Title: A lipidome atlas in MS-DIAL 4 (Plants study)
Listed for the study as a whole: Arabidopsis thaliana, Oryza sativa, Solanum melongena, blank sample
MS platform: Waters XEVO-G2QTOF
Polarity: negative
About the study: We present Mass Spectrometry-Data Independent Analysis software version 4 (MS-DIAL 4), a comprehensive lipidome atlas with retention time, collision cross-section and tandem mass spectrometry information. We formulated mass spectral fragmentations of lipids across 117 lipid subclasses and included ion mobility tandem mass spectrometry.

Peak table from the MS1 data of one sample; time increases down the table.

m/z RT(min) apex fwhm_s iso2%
257.8200 14.29 4.1e2 5 -
145.9297 14.29 3.0e2 4 -
210.9507 14.30 6.6e2 6 -
215.8665 14.30 3.3e2 2 -
125.8750 14.30 6.6e2 1 -
322.7186 14.30 5.9e2 4 -
256.9544 14.30 5.6e2 5 -
137.0093 14.31 2.9e2 5 -
221.8434 14.31 5.9e2 9 -
158.9728 14.32 4.1e2 2 -
205.8401 14.32 3.6e2 5 -
305.9396 14.32 2.9e2 3 -
187.8592 14.33 5.2e2 3 -
127.8703 14.33 3.1e2 6 -
158.9771 14.33 5.4e2 4 -
217.8672 14.33 3.6e2 2 -
229.8745 14.33 3.2e2 5 -
231.9303 14.33 3.1e2 1 -
189.8611 14.34 2.9e2 5 -
110.0385 14.34 2.5e2 5 -
162.8400 14.34 3.8e2 3 -
257.8176 14.35 5.4e2 2 -
340.8407 14.35 2.6e2 3 -
190.9317 14.36 2.7e2 3 -
305.9355 14.36 2.7e2 5 -
160.8404 14.36 4.7e2 3 -
263.8921 14.36 4.2e2 2 -
137.0378 14.36 3.1e2 3 -
313.9731 14.36 2.6e2 2 -
298.9974 14.37 3.4e2 2 -
322.7152 14.37 4.1e2 3 -
134.0340 14.37 2.7e2 3 -
210.9494 14.37 4.6e2 4 -
322.7210 14.37 4.3e2 3 -
324.7203 14.37 2.4e2 3 -
125.8757 14.39 4.2e2 2 -
255.8227 14.39 5.5e2 2 -
207.8374 14.39 4.0e2 6 -
259.8190 14.39 2.7e2 2 -
313.9691 14.40 3.1e2 3 -
243.9004 14.40 2.8e2 2 -
341.0477 14.41 4.0e2 3 -
255.8266 14.41 3.9e2 3 -
158.9767 14.42 5.4e2 7 -
320.7159 14.42 5.1e2 8 -
146.9657 14.42 3.2e2 2 -
148.0506 14.43 3.0e2 3 -
145.9283 14.43 3.3e2 2 -
303.9356 14.43 2.8e2 3 -
207.8369 14.44 3.5e2 4 -
124.0503 14.44 3.1e2 8 -
256.9528 14.44 5.2e2 3 -
174.9559 14.44 3.4e2 2 -
136.0533 14.45 4.6e2 1 -
135.8965 14.45 3.0e2 2 -
101.9349 14.46 5.3e2 2 -
261.8941 14.46 3.1e2 6 -
320.7188 14.47 4.1e2 3 -
299.0100 14.48 2.9e2 2 -
